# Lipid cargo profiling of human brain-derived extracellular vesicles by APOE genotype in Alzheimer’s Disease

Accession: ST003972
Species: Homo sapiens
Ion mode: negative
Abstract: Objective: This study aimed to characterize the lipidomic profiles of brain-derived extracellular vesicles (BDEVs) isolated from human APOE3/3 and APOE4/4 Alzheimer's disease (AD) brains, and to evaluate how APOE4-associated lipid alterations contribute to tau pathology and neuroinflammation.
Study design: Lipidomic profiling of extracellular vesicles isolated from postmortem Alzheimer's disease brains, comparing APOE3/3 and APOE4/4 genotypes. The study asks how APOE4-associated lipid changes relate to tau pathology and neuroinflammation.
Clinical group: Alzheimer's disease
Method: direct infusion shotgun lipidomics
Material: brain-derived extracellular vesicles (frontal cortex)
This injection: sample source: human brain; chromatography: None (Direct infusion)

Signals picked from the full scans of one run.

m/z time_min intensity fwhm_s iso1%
818.583 0.03 8.4e4 3 -
783.537 0.03 7.0e4 4 -
702.546 0.03 5.7e4 3 -
877.512 0.03 5.6e4 2 -
799.566 0.05 8.1e4 5 -
781.573 0.05 7.7e4 5 -
828.565 0.06 9.7e4 12 -
644.961 0.06 7.2e4 19 -
792.938 0.06 5.7e4 4 -
740.524 0.06 5.1e4 4 -
838.525 0.07 7.8e4 22 -
758.572 0.07 7.7e4 11 -
729.565 0.07 7.7e4 29 -
830.553 0.07 7.6e4 25 -
851.528 0.07 6.4e4 5 -
829.510 0.07 6.3e4 6 -
697.465 0.07 6.0e4 4 -
796.601 0.07 5.6e4 4 -
628.564 0.07 5.3e4 3 -
871.572 0.08 6.6e4 3 80
930.636 0.08 6.5e4 9 -
854.555 0.08 6.4e4 10 -
782.498 0.08 6.1e4 13 -
657.504 0.08 5.4e4 3 -
634.337 0.08 5.3e4 4 -
862.637 0.09 9.1e4 28 -
863.640 0.09 8.2e4 17 -
753.565 0.09 7.0e4 11 -
659.948 0.09 6.9e4 6 -
844.500 0.09 6.8e4 6 -
668.576 0.09 6.8e4 5 -
912.570 0.09 6.6e4 29 -
758.494 0.09 5.8e4 3 -
901.629 0.09 4.9e4 5 -
631.545 0.10 9.1e4 33 -
793.504 0.10 8.3e4 12 -
827.522 0.10 7.1e4 15 -
868.608 0.10 6.3e4 6 -
562.315 0.10 5.1e4 5 -
807.537 0.10 9.5e4 8 -
